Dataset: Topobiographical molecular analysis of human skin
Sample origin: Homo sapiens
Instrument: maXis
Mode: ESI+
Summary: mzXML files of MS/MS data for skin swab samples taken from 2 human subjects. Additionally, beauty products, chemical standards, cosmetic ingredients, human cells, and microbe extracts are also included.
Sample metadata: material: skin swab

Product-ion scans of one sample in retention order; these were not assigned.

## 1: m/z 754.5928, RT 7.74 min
115.1111 -- 12
117.0920 -- 6
123.0814 -- 5
173.1526 -- 20
199.1267 -- 5
201.1067 -- 6
233.1736 -- 9
289.2297 -- 5
299.2322 -- 6
299.7449 -- 7
357.2808 -- 6
669.7066 -- 5
722.6745 -- 6
743.0628 -- 8
743.5621 -- 8
749.4816 -- 9
751.5759 -- 74
752.0711 -- 100
752.1619 -- 6
752.4969 -- 7
752.5799 -- 51
753.0831 -- 13

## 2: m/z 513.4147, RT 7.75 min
102.0679 -- 10
133.0826 -- 19
135.1046 -- 12
177.1089 -- 15
199.1238 -- 11
235.1708 -- 10
235.9595 -- 11
243.1460 -- 19
265.1663 -- 10
313.3098 -- 13
331.1623 -- 11
333.1899 -- 17
392.7501 -- 15
502.8730 -- 31
503.3825 -- 27
504.8731 -- 100
505.3735 -- 61
505.8672 -- 15
507.3527 -- 50
507.8543 -- 27
508.3601 -- 14
511.8941 -- 10

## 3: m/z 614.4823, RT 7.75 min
102.0648 -- 42
123.1179 -- 30
124.0806 -- 35
133.0903 -- 38
155.1021 -- 39
177.1163 -- 28
207.2112 -- 30
270.9912 -- 30
372.9389 -- 28
383.7473 -- 29
400.9757 -- 29
445.2589 -- 29
452.8635 -- 28
480.8124 -- 28
531.3412 -- 33
557.4230 -- 29
605.9263 -- 75
606.9222 -- 32
608.4171 -- 65
611.4417 -- 36
612.4703 -- 100
612.5153 -- 51

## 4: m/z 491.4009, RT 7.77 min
102.0680 -- 6
117.0907 -- 6
133.0870 -- 14
199.1210 -- 6
265.1645 -- 9
276.1573 -- 6
295.6934 -- 11
317.7054 -- 12
320.1766 -- 6
358.3402 -- 9
362.2249 -- 11
370.7333 -- 8
371.2469 -- 7
373.2126 -- 8
377.2149 -- 6
474.3560 -- 6
482.8605 -- 100
483.3619 -- 58
483.8630 -- 25
484.3598 -- 12
485.3354 -- 45
485.8436 -- 18

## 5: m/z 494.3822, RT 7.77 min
87.0400 -- 15
177.1128 -- 22
254.1350 -- 16
300.2303 -- 15
309.1874 -- 16
312.9499 -- 16
344.2643 -- 17
364.8020 -- 16
373.2082 -- 20
375.1974 -- 30
411.3169 -- 17
474.3517 -- 17
482.8621 -- 88
483.3671 -- 89
483.8628 -- 32
485.3380 -- 100
485.8417 -- 53
486.3388 -- 26
486.4025 -- 16
491.3764 -- 77
491.8778 -- 39
492.3763 -- 76

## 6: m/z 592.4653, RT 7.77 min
111.1148 -- 33
133.0839 -- 74
188.1035 -- 26
199.1294 -- 33
207.2141 -- 26
222.1410 -- 26
229.2103 -- 28
247.8858 -- 24
295.8883 -- 27
305.1628 -- 44
338.1161 -- 28
361.7364 -- 26
368.2772 -- 26
547.3674 -- 27
571.4704 -- 28
583.9175 -- 100
584.4222 -- 48
584.9254 -- 39
585.4375 -- 26
585.7117 -- 26
586.3908 -- 48
586.8960 -- 27

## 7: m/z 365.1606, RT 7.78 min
145.9607 -- 69
165.0648 -- 54
243.1047 -- 100
252.8783 -- 49

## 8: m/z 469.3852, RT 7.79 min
133.0908 -- 17
144.0788 -- 8
177.1110 -- 8
225.2648 -- 7
297.1995 -- 9
309.1978 -- 7
322.2325 -- 14
340.2014 -- 13
351.2061 -- 15
416.8228 -- 7
439.3340 -- 8
443.3185 -- 7
452.3444 -- 15
460.8468 -- 100
461.3455 -- 57
461.8500 -- 23
462.3630 -- 11
463.3258 -- 85
463.8265 -- 34
464.3315 -- 9
466.2201 -- 7
467.3212 -- 9

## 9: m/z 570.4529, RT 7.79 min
133.0859 -- 63
134.0851 -- 17
177.1151 -- 21
178.1152 -- 17
205.1073 -- 17
230.1533 -- 23
259.1705 -- 17
265.1703 -- 20
318.2087 -- 22
357.2655 -- 18
387.2487 -- 18
439.2594 -- 17
530.4981 -- 17
550.9639 -- 17
556.4094 -- 22
561.9049 -- 100
562.4123 -- 87
562.9033 -- 44
564.3845 -- 35
564.8971 -- 17
568.3518 -- 22
568.4429 -- 62

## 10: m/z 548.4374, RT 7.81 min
98.1030 -- 18
109.0996 -- 20
111.1190 -- 16
112.1209 -- 15
131.0725 -- 24
133.0847 -- 24
177.1111 -- 20
237.0755 -- 20
243.1290 -- 20
278.9794 -- 19
301.8412 -- 15
309.1944 -- 15
363.8380 -- 15
379.0763 -- 15
519.0214 -- 16
531.4177 -- 20
539.8977 -- 100
540.4033 -- 89
540.8981 -- 17
542.3759 -- 31
543.3466 -- 19
546.3842 -- 17

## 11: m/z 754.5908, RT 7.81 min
115.1108 -- 7
117.0918 -- 14
135.1000 -- 4
173.1546 -- 18
175.1318 -- 5
231.1970 -- 13
233.1742 -- 7
269.7196 -- 5
272.6958 -- 4
291.2216 -- 5
311.2885 -- 4
337.1043 -- 5
429.2770 -- 5
738.5485 -- 4
743.5665 -- 6
744.0583 -- 4
751.4700 -- 4
751.5728 -- 100
752.0760 -- 59
752.1890 -- 4
752.5737 -- 51
753.0737 -- 13

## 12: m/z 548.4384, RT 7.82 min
102.0670 -- 11
110.1008 -- 9
124.0804 -- 9
133.0880 -- 16
177.1108 -- 12
230.1535 -- 9
280.6990 -- 9
393.2094 -- 12
414.7758 -- 12
415.2740 -- 10
519.5789 -- 10
525.2952 -- 19
539.8943 -- 100
539.9525 -- 10
540.3956 -- 75
540.9008 -- 33
541.4041 -- 14
542.3735 -- 41
542.8748 -- 25
542.9947 -- 10
543.3811 -- 12
546.3940 -- 10

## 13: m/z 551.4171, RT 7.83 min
95.0855 -- 9
102.0679 -- 10
125.1324 -- 8
133.0857 -- 20
144.0766 -- 14
164.1109 -- 9
177.1110 -- 16
221.1377 -- 11
327.2198 -- 8
437.2220 -- 11
459.9612 -- 9
518.4058 -- 8
539.8937 -- 43
540.3951 -- 49
540.8926 -- 15
541.3922 -- 13
542.3783 -- 25
542.8816 -- 8
548.4101 -- 100
548.9092 -- 86
549.4116 -- 64
549.9133 -- 13

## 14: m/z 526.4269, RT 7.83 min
102.0689 -- 10
133.0861 -- 26
243.1529 -- 17
283.1794 -- 10
295.3039 -- 11
295.6969 -- 9
383.3698 -- 9
384.2410 -- 19
392.7523 -- 11
395.2320 -- 9
421.8226 -- 10
423.3143 -- 9
501.8590 -- 9
517.8830 -- 100
518.3823 -- 62
518.8915 -- 25
519.3770 -- 9
520.3575 -- 23
520.8577 -- 23
523.3553 -- 14
524.3619 -- 14
524.4176 -- 17

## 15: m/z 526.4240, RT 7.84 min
111.1149 -- 9
133.0853 -- 20
144.0765 -- 5
177.1102 -- 16
199.1210 -- 5
243.1600 -- 5
249.1332 -- 5
357.7619 -- 6
383.3481 -- 7
384.2286 -- 9
384.7374 -- 6
437.2417 -- 7
477.3139 -- 6
517.8828 -- 100
518.3813 -- 84
518.8819 -- 19
519.8871 -- 8
520.3600 -- 28
520.8635 -- 25
520.9902 -- 6
521.3683 -- 8
524.4265 -- 12

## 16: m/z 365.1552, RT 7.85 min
107.9646 -- 100
145.1045 -- 67
243.0977 -- 38

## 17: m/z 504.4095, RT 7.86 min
117.0954 -- 5
133.0858 -- 16
221.1359 -- 8
287.7071 -- 5
354.7822 -- 8
362.2184 -- 10
365.1349 -- 5
370.7361 -- 6
371.2273 -- 9
373.2144 -- 8
405.3569 -- 7
422.3814 -- 6
427.3392 -- 5
487.8503 -- 7
495.8678 -- 100
496.3689 -- 36
496.8725 -- 12
497.3733 -- 7
497.8923 -- 5
498.3455 -- 29
498.8470 -- 23
499.3489 -- 11

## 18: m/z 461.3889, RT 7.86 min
115.1108 -- 65
117.0924 -- 26
173.1534 -- 49
214.1548 -- 45
231.1933 -- 24
233.1758 -- 18
243.1748 -- 39
269.7195 -- 12
270.2206 -- 14
272.1980 -- 17
298.7366 -- 14
361.3306 -- 15
362.3317 -- 15
383.3133 -- 54
384.3131 -- 22
452.8528 -- 82
453.3515 -- 60
453.8453 -- 13
454.3570 -- 17
455.3250 -- 100
455.8311 -- 67
456.3251 -- 12

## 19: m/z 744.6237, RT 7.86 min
115.1099 -- 90
117.0888 -- 71
133.0848 -- 94
159.1384 -- 46
173.1531 -- 95
175.1325 -- 35
177.1102 -- 43
214.1550 -- 50
231.1969 -- 91
232.2039 -- 52
269.7189 -- 80
270.2207 -- 41
272.1992 -- 51
289.2360 -- 100
298.7383 -- 61
301.2163 -- 48
313.3034 -- 38
347.2794 -- 61
397.2430 -- 44
480.3898 -- 35
727.5518 -- 61
728.5615 -- 85

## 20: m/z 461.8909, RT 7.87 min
115.1115 -- 22
173.1536 -- 70
174.1556 -- 9
175.1312 -- 9
185.1364 -- 12
214.1550 -- 27
231.1944 -- 20
243.1765 -- 35
269.7147 -- 10
272.1991 -- 16
272.6985 -- 10
327.7609 -- 9
383.3163 -- 23
384.3105 -- 10
444.3375 -- 9
452.8511 -- 56
453.3513 -- 24
453.8511 -- 10
454.3545 -- 10
455.3250 -- 100
455.8285 -- 62
456.3306 -- 9

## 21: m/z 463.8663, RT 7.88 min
115.1119 -- 39
117.0911 -- 19
173.1537 -- 92
174.1582 -- 12
175.1327 -- 11
185.1348 -- 14
214.1552 -- 43
231.1950 -- 29
233.1747 -- 14
243.1742 -- 49
269.7203 -- 11
272.1956 -- 33
289.2373 -- 13
330.2378 -- 17
383.3124 -- 29
384.3169 -- 20
452.8510 -- 48
453.3533 -- 46
453.8571 -- 14
455.3288 -- 100
455.8297 -- 70
456.3328 -- 34

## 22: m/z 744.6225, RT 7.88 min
115.1102 -- 27
117.0905 -- 23
133.0867 -- 25
159.1407 -- 20
173.1542 -- 96
175.1318 -- 25
177.1110 -- 26
214.1529 -- 34
231.1961 -- 40
233.1756 -- 15
234.1735 -- 16
241.1997 -- 18
243.1739 -- 15
255.1600 -- 14
269.7163 -- 33
272.1978 -- 20
283.2641 -- 15
289.2365 -- 36
347.2792 -- 19
503.3346 -- 18
727.5573 -- 100
728.5625 -- 45

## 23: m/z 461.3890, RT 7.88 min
115.1128 -- 46
117.0897 -- 24
173.1522 -- 89
214.1542 -- 33
231.1934 -- 42
233.1787 -- 19
243.1730 -- 46
269.7183 -- 32
270.2159 -- 13
272.1974 -- 37
301.2184 -- 13
330.2428 -- 16
330.7407 -- 13
361.3311 -- 18
362.3372 -- 26
383.3121 -- 83
384.3162 -- 17
452.8481 -- 100
453.3543 -- 49
453.8543 -- 20
455.3282 -- 87
455.8282 -- 67

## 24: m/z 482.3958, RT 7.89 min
166.0831 -- 8
177.1165 -- 17
184.8864 -- 8
221.1378 -- 8
243.1540 -- 8
254.1398 -- 18
298.1981 -- 9
339.3165 -- 11
340.7102 -- 8
379.2679 -- 8
383.3122 -- 8
384.3594 -- 11
463.2720 -- 18
473.8564 -- 100
474.3586 -- 58
474.8564 -- 13
475.3583 -- 13
476.3331 -- 50
476.7324 -- 8
476.8394 -- 32
477.3292 -- 13
480.3884 -- 9

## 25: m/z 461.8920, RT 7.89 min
115.1114 -- 47
117.0913 -- 23
173.1537 -- 78
185.1338 -- 30
214.1550 -- 42
231.1948 -- 24
233.1745 -- 23
243.1752 -- 35
269.7219 -- 22
272.1973 -- 24
298.7387 -- 24
347.2796 -- 21
362.3316 -- 23
383.3131 -- 90
384.3142 -- 21
452.8495 -- 100
453.3533 -- 46
453.8489 -- 29
454.8192 -- 21
455.3297 -- 92
455.8297 -- 78
456.3352 -- 27

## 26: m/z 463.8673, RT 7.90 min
115.1116 -- 44
116.1145 -- 7
117.0910 -- 13
173.1541 -- 45
185.1345 -- 20
214.1555 -- 22
231.1951 -- 23
233.1743 -- 9
243.1755 -- 26
269.7204 -- 8
272.1952 -- 20
330.2362 -- 9
383.3129 -- 58
384.3181 -- 15
429.2728 -- 10
452.8545 -- 43
453.3523 -- 29
454.3190 -- 13
455.3294 -- 100
455.8315 -- 41
456.3362 -- 15
456.8280 -- 11

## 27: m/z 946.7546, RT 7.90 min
117.0910 -- 35
131.0705 -- 37
133.0881 -- 35
225.1205 -- 39
245.1300 -- 35
288.8385 -- 39
289.2374 -- 39
289.9411 -- 39
332.2529 -- 46
339.3315 -- 37
485.2572 -- 100
497.2606 -- 41
625.3204 -- 37
671.5045 -- 39
672.5118 -- 52
802.7017 -- 50
845.5615 -- 43
909.6401 -- 33
929.6803 -- 37
930.6758 -- 52
944.5039 -- 37
944.6383 -- 39

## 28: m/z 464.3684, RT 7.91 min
115.1121 -- 42
117.0907 -- 15
124.0806 -- 11
144.0738 -- 11
173.1514 -- 52
174.1538 -- 20
185.1348 -- 33
214.1565 -- 33
231.1945 -- 24
232.1216 -- 10
243.1751 -- 10
272.1983 -- 11
289.2354 -- 14
301.2159 -- 23
313.2262 -- 12
329.1882 -- 17
383.3120 -- 100
384.3193 -- 37
405.3317 -- 12
437.2622 -- 10
462.2963 -- 10
462.8060 -- 10

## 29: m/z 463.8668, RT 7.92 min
115.1091 -- 20
173.1498 -- 28
214.1585 -- 16
231.1994 -- 14
232.1243 -- 9
243.1790 -- 41
272.1949 -- 33
272.6993 -- 38
301.2201 -- 26
329.1894 -- 12
383.3119 -- 64
384.3149 -- 14
422.7788 -- 9
437.2361 -- 11
452.8514 -- 11
453.3458 -- 25
454.3234 -- 19
454.8221 -- 13
455.3309 -- 100
455.8265 -- 39
456.3337 -- 14
461.8736 -- 9

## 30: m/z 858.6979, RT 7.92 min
111.1149 -- 42
123.9388 -- 44
133.0852 -- 50
175.1376 -- 42
177.1045 -- 34
179.1784 -- 40
241.9433 -- 44
265.1597 -- 34
305.8511 -- 50
365.1327 -- 40
478.2572 -- 38
485.2471 -- 32
503.2989 -- 40
533.4485 -- 36
578.0150 -- 46
591.3698 -- 38
841.6273 -- 100
842.6273 -- 76
843.6508 -- 64

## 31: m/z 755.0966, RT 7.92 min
115.1120 -- 19
117.0924 -- 16
173.1549 -- 22
174.1580 -- 5
175.1316 -- 8
231.1965 -- 8
233.1762 -- 18
272.1940 -- 5
365.1312 -- 5
371.2321 -- 6
386.8111 -- 8
679.4405 -- 6
743.0621 -- 13
743.5679 -- 12
746.0377 -- 9
751.5723 -- 87
751.7592 -- 6
751.9128 -- 6
752.0738 -- 100
752.5770 -- 100
753.0738 -- 43
753.5745 -- 16

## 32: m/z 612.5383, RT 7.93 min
95.0900 -- 10
117.0927 -- 8
133.0836 -- 8
155.1691 -- 8
177.1119 -- 24
195.1239 -- 9
199.2137 -- 10
221.1388 -- 20
262.8968 -- 9
265.1646 -- 12
267.1627 -- 8
269.2804 -- 13
313.3063 -- 18
357.3347 -- 15
358.3439 -- 14
371.2328 -- 29
580.8719 -- 11
595.4748 -- 100
596.4791 -- 28
597.4775 -- 16
598.4933 -- 9
606.3937 -- 8

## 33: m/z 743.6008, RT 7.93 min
115.1116 -- 51
117.0907 -- 67
173.1547 -- 100
174.1566 -- 25
175.1331 -- 30
231.1957 -- 94
232.1987 -- 21
233.1723 -- 37
269.7194 -- 43
289.2393 -- 38
298.7433 -- 42
301.2187 -- 21
337.0985 -- 26
349.2527 -- 23
356.7833 -- 37
386.3058 -- 19
405.3151 -- 43
415.3227 -- 35
485.3486 -- 19
501.9036 -- 23
540.4191 -- 21
647.9781 -- 23

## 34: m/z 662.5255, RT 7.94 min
117.0862 -- 66
133.0833 -- 90
136.0863 -- 86
145.1208 -- 72
177.1164 -- 72
221.1377 -- 76
233.1796 -- 72
287.8725 -- 66
289.2391 -- 90
302.2111 -- 76
311.3483 -- 79
408.2463 -- 100
425.9733 -- 69
470.8381 -- 69
571.1237 -- 66
583.4959 -- 66
616.2841 -- 66
619.5460 -- 69
622.8709 -- 66
649.5350 -- 45
659.4379 -- 93
659.5458 -- 48

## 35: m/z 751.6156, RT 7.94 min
101.0951 -- 22
108.0844 -- 14
115.1118 -- 74
116.0773 -- 14
117.0914 -- 53
159.1329 -- 14
173.1535 -- 100
175.1313 -- 38
185.1297 -- 13
214.1514 -- 13
231.1937 -- 34
233.1746 -- 21
270.2196 -- 13
289.1997 -- 13
289.2356 -- 16
291.2190 -- 25
538.4271 -- 18
743.0690 -- 17
743.5583 -- 23
744.0720 -- 17
744.5929 -- 14
749.8083 -- 14

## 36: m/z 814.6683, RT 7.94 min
111.1208 -- 13
115.1090 -- 21
117.0905 -- 12
133.0859 -- 9
177.1132 -- 11
199.1211 -- 11
233.1674 -- 11
240.1560 -- 10
261.8148 -- 12
265.1672 -- 10
309.1891 -- 10
338.1016 -- 11
339.3247 -- 8
603.4647 -- 10
673.9013 -- 16
681.3019 -- 11
682.0754 -- 10
749.4545 -- 10
760.4454 -- 10
782.0777 -- 10
797.6028 -- 100
798.6022 -- 20

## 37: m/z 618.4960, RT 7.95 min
135.0956 -- 29
142.9382 -- 29
229.9065 -- 28
245.9398 -- 29
378.9221 -- 28
574.4356 -- 19
615.5162 -- 100

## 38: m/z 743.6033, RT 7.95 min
115.1111 -- 67
117.0903 -- 33
146.1123 -- 13
159.1395 -- 18
173.1528 -- 100
214.1544 -- 23
231.1951 -- 35
232.1966 -- 18
233.1775 -- 28
241.2027 -- 13
269.7210 -- 24
289.2338 -- 24
291.2184 -- 31
298.7395 -- 23
308.2494 -- 16
327.7600 -- 34
328.2627 -- 21
347.2814 -- 15
365.7850 -- 13
385.7999 -- 36
415.3375 -- 21
443.8480 -- 27

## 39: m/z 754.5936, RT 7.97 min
115.1114 -- 10
117.0920 -- 9
173.1523 -- 17
174.1548 -- 3
175.1318 -- 4
185.1325 -- 2
231.1941 -- 6
233.1744 -- 4
244.1751 -- 2
289.2403 -- 2
337.1024 -- 2
366.2811 -- 2
488.7450 -- 2
743.0655 -- 8
743.5641 -- 5
743.9571 -- 3
744.0708 -- 3
745.0746 -- 3
751.5750 -- 69
752.0762 -- 100
752.5756 -- 52
753.0743 -- 13

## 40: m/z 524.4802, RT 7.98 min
107.9668 -- 17
112.1232 -- 8
133.0829 -- 8
133.1064 -- 10
177.1087 -- 9
221.1396 -- 11
233.1798 -- 7
240.1549 -- 9
252.9798 -- 7
257.0883 -- 7
283.1756 -- 24
284.1786 -- 9
313.3044 -- 14
314.3094 -- 9
358.3341 -- 7
358.3605 -- 9
389.8594 -- 10
439.8350 -- 8
444.3036 -- 9
491.3608 -- 8
507.4279 -- 100
508.4257 -- 37

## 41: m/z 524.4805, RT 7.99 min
117.0905 -- 5
133.0854 -- 18
134.0902 -- 5
157.1218 -- 4
177.1131 -- 10
221.1390 -- 9
266.1596 -- 3
283.1749 -- 25
300.9130 -- 3
311.2943 -- 6
312.2928 -- 3
313.3109 -- 19
314.3173 -- 6
357.3351 -- 6
381.1970 -- 3
419.3764 -- 5
443.3088 -- 3
463.4008 -- 8
493.7947 -- 3
507.4264 -- 100
508.4304 -- 48
509.4308 -- 8

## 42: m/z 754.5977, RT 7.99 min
115.1115 -- 7
117.0911 -- 10
157.1256 -- 3
173.1540 -- 14
175.1306 -- 6
231.1955 -- 7
233.1767 -- 3
269.7188 -- 4
415.3350 -- 3
482.3704 -- 3
485.3355 -- 3
529.2806 -- 4
743.0557 -- 3
743.5621 -- 3
744.0544 -- 3
744.5682 -- 2
746.0389 -- 3
751.5737 -- 100
752.0762 -- 84
752.5756 -- 62
752.7455 -- 3
753.0756 -- 24

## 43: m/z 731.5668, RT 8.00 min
115.1108 -- 19
117.0916 -- 11
131.1068 -- 12
173.1542 -- 47
175.1311 -- 10
177.1112 -- 12
203.1633 -- 10
231.1947 -- 32
233.1711 -- 23
261.2040 -- 13
290.2252 -- 11
291.2174 -- 10
349.2542 -- 12
350.2620 -- 11
390.2872 -- 10
407.3023 -- 10
426.1622 -- 10
523.3772 -- 15
530.2927 -- 10
727.5720 -- 100
728.5762 -- 79
729.5929 -- 17

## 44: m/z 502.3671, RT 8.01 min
107.0843 -- 5
115.1112 -- 5
133.0880 -- 6
155.0998 -- 5
161.1168 -- 5
175.1324 -- 4
186.1212 -- 4
195.1213 -- 28
207.0111 -- 4
232.2031 -- 4
291.2287 -- 4
299.2943 -- 5
311.2940 -- 5
321.1774 -- 4
365.1353 -- 5
370.7578 -- 4
405.3566 -- 100
406.3596 -- 18
407.3529 -- 9
422.3808 -- 17
461.2628 -- 4
499.7682 -- 5

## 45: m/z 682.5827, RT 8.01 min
95.0842 -- 16
111.0416 -- 17
133.0851 -- 16
161.1194 -- 14
177.1147 -- 24
221.1319 -- 21
222.1382 -- 16
228.1943 -- 15
269.8832 -- 15
339.3254 -- 15
340.3208 -- 15
356.7889 -- 14
365.1364 -- 28
366.1512 -- 33
383.3482 -- 16
412.2533 -- 19
415.2545 -- 20
444.3831 -- 15
539.2904 -- 14
559.4156 -- 18
665.5140 -- 100
666.5272 -- 38

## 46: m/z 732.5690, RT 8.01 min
115.0759 -- 28
115.1091 -- 24
117.0924 -- 43
118.0888 -- 37
124.0672 -- 21
173.1522 -- 100
174.1549 -- 30
175.1335 -- 72
203.1578 -- 24
231.1965 -- 35
233.1742 -- 30
235.1877 -- 32
291.2179 -- 63
292.2168 -- 24
318.1133 -- 22
349.2660 -- 29
408.2907 -- 24
465.3432 -- 29
529.2770 -- 31
728.5285 -- 22
729.5814 -- 45
730.5648 -- 24

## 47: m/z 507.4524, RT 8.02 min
141.8777 -- 5
177.1114 -- 6
198.0425 -- 7
200.9010 -- 5
239.1558 -- 5
244.1533 -- 6
270.8639 -- 6
296.8058 -- 5
307.8746 -- 5
312.2999 -- 8
327.7812 -- 5
337.1143 -- 6
360.7958 -- 6
408.3751 -- 6
425.1983 -- 5
427.3386 -- 100
428.3380 -- 30
431.2544 -- 5
463.4052 -- 9
465.4054 -- 5
467.8032 -- 6
493.5342 -- 5

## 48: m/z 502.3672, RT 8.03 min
133.0843 -- 8
143.0903 -- 8
156.8876 -- 7
169.1901 -- 7
177.1114 -- 7
195.1223 -- 17
233.9514 -- 7
277.8087 -- 7
283.2632 -- 8
321.1666 -- 7
351.8005 -- 7
404.1833 -- 7
405.3570 -- 100
406.3616 -- 43
407.3624 -- 9
422.3824 -- 16
442.2899 -- 7
502.3627 -- 7

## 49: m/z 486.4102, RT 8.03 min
117.0881 -- 32
123.9366 -- 29
133.0894 -- 33
173.1516 -- 47
175.1297 -- 32
195.1244 -- 47
214.1585 -- 54
216.9302 -- 28
233.1857 -- 26
265.1680 -- 26
291.2151 -- 33
316.2367 -- 29
332.1039 -- 26
362.9326 -- 28
405.3544 -- 100
406.3622 -- 28
407.3070 -- 26
407.3554 -- 28
408.7809 -- 26
429.2788 -- 33
463.3654 -- 26
468.8133 -- 28

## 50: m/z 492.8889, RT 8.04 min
115.1121 -- 24
117.0899 -- 28
173.1529 -- 74
175.1307 -- 17
214.1535 -- 37
231.1942 -- 38
233.1741 -- 25
243.1749 -- 33
269.7199 -- 14
272.1949 -- 25
272.6983 -- 13
298.7456 -- 11
330.2375 -- 15
473.3585 -- 12
481.8736 -- 100
482.3721 -- 75
482.8744 -- 20
484.3491 -- 83
484.8495 -- 50
485.3473 -- 24
490.3826 -- 46
490.8822 -- 24

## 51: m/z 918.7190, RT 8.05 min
115.0727 -- 18
311.2930 -- 100
312.2995 -- 26
319.9314 -- 24
321.9275 -- 40
328.9664 -- 16
330.9579 -- 23
433.9373 -- 24
453.9515 -- 30
545.9614 -- 32
565.9603 -- 37
577.2695 -- 16
655.9788 -- 20
657.9802 -- 26
658.9678 -- 19
675.9779 -- 21
677.9783 -- 56
678.9902 -- 34
769.9819 -- 22
771.4004 -- 16
789.9925 -- 66
790.9905 -- 25

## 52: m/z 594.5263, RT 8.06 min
109.1033 -- 12
111.1177 -- 5
125.1258 -- 5
126.1331 -- 5
133.0846 -- 10
163.1167 -- 6
177.1125 -- 14
210.1179 -- 7
221.1386 -- 9
222.1383 -- 5
237.1524 -- 5
265.1584 -- 9
327.0367 -- 8
327.1987 -- 11
328.2011 -- 10
339.3271 -- 15
340.3209 -- 9
383.3536 -- 10
467.0541 -- 6
577.4676 -- 100
578.4750 -- 45
579.4770 -- 8

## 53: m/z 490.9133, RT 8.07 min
115.1119 -- 25
117.0905 -- 12
173.1536 -- 39
174.1559 -- 5
214.1536 -- 23
231.1954 -- 15
233.1725 -- 6
243.1762 -- 16
269.7182 -- 19
270.2208 -- 6
272.1959 -- 9
289.2371 -- 9
298.7424 -- 6
301.2211 -- 7
347.2813 -- 7
405.3167 -- 5
481.8710 -- 100
482.3730 -- 55
482.8739 -- 14
484.3478 -- 56
484.8505 -- 26
485.3517 -- 7

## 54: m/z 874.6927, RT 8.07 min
97.1053 -- 10
115.1112 -- 10
126.0929 -- 9
133.0852 -- 11
177.1113 -- 14
220.0660 -- 9
231.1923 -- 8
261.0692 -- 10
311.2946 -- 100
312.2979 -- 32
312.3310 -- 10
313.3023 -- 10
348.2781 -- 9
519.3891 -- 10
587.7833 -- 10
677.9595 -- 11
808.5078 -- 9
827.5511 -- 9
833.5817 -- 7
858.6334 -- 16
864.1389 -- 9
872.9395 -- 10

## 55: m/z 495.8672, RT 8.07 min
115.1112 -- 33
117.0898 -- 8
173.1557 -- 34
174.1606 -- 8
185.1341 -- 13
214.1548 -- 42
231.1958 -- 21
243.1743 -- 45
272.1996 -- 31
272.6993 -- 10
301.2196 -- 20
301.7202 -- 11
330.2336 -- 13
369.2616 -- 14
484.3512 -- 75
484.8513 -- 61
485.3509 -- 16
485.8594 -- 10
492.8615 -- 90
493.3641 -- 100
493.8653 -- 22
494.3651 -- 29

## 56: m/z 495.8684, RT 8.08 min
115.1114 -- 22
117.0911 -- 7
173.1533 -- 34
174.1558 -- 9
185.1344 -- 15
214.1550 -- 30
215.1327 -- 8
231.1962 -- 12
243.1753 -- 21
272.1994 -- 30
272.6988 -- 12
301.2163 -- 9
330.2394 -- 13
369.2552 -- 8
427.3019 -- 9
446.3169 -- 9
484.3498 -- 61
484.8485 -- 68
485.3521 -- 23
492.8638 -- 100
493.3639 -- 74
493.8665 -- 31

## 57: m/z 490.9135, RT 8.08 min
115.1116 -- 38
117.0901 -- 15
173.1537 -- 50
175.1329 -- 9
185.1345 -- 9
214.1555 -- 16
231.1938 -- 18
233.1730 -- 14
241.2004 -- 8
243.1758 -- 24
269.7195 -- 12
272.1972 -- 12
289.2364 -- 9
298.7425 -- 10
301.2185 -- 10
330.2369 -- 9
481.8713 -- 100
482.3729 -- 65
482.8767 -- 24
484.3494 -- 70
484.8499 -- 30
485.3513 -- 13

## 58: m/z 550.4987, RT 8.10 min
110.0715 -- 4
133.0867 -- 19
137.1342 -- 5
177.1115 -- 15
239.1503 -- 4
240.2853 -- 5
252.2748 -- 6
283.1743 -- 33
295.2970 -- 5
339.3319 -- 8
383.3479 -- 6
445.3945 -- 5
449.3826 -- 8
450.3865 -- 12
470.1910 -- 5
471.3659 -- 41
471.6622 -- 5
472.3660 -- 17
473.3730 -- 10
533.4401 -- 100
534.4428 -- 28
535.4487 -- 9

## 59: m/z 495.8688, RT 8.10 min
115.1122 -- 18
117.0891 -- 6
173.1522 -- 44
185.1347 -- 9
214.1540 -- 30
215.1505 -- 8
231.1953 -- 13
243.1758 -- 35
272.1974 -- 15
272.6981 -- 20
301.2163 -- 8
301.7206 -- 7
371.2385 -- 6
429.2840 -- 10
484.3489 -- 78
484.8506 -- 46
485.3530 -- 22
485.8514 -- 9
492.8633 -- 100
493.3637 -- 84
493.8653 -- 28
494.3652 -- 10

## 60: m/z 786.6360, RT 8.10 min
97.0621 -- 5
162.9845 -- 5
177.1084 -- 8
193.1432 -- 5
226.9524 -- 5
273.1819 -- 6
295.1603 -- 6
302.9303 -- 5
311.2943 -- 100
312.2957 -- 24
313.3115 -- 6
338.1161 -- 6
353.2112 -- 6
413.2708 -- 6
415.1604 -- 5
558.8745 -- 6
658.2871 -- 5
681.9141 -- 5
723.5243 -- 6
769.5594 -- 13
770.5774 -- 6
783.5292 -- 6

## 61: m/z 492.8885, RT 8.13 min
115.1114 -- 30
117.0919 -- 13
173.1537 -- 72
185.1331 -- 15
214.1541 -- 15
231.1970 -- 17
241.2010 -- 12
243.1759 -- 31
272.1966 -- 20
272.6978 -- 13
289.2373 -- 15
301.2201 -- 11
311.2207 -- 8
327.7608 -- 12
481.8712 -- 63
482.3689 -- 47
482.8733 -- 35
484.3472 -- 100
484.8474 -- 38
485.3502 -- 18
490.3833 -- 21
490.8847 -- 25

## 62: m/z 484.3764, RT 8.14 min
115.1103 -- 49
117.0913 -- 27
173.1541 -- 100
185.1343 -- 33
214.1534 -- 23
231.1955 -- 21
233.1725 -- 20
234.1765 -- 14
243.1754 -- 21
251.1866 -- 15
269.7175 -- 28
271.2204 -- 13
272.1989 -- 13
289.2395 -- 18
299.2378 -- 11
330.2415 -- 12
371.2410 -- 15
445.3204 -- 16
480.1369 -- 12
481.8724 -- 15
482.3723 -- 32
482.8717 -- 32

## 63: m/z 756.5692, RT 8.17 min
101.0991 -- 2
115.1113 -- 4
117.0892 -- 5
173.1546 -- 6
214.1640 -- 2
272.1994 -- 2
291.2139 -- 2
371.2390 -- 2
387.2771 -- 2
561.3948 -- 2
659.4641 -- 2
737.4905 -- 2
746.0427 -- 3
752.0745 -- 4
752.5760 -- 14
753.0765 -- 8
753.5777 -- 5
754.0526 -- 74
754.3687 -- 2
754.5520 -- 100
754.9864 -- 2
755.0547 -- 42
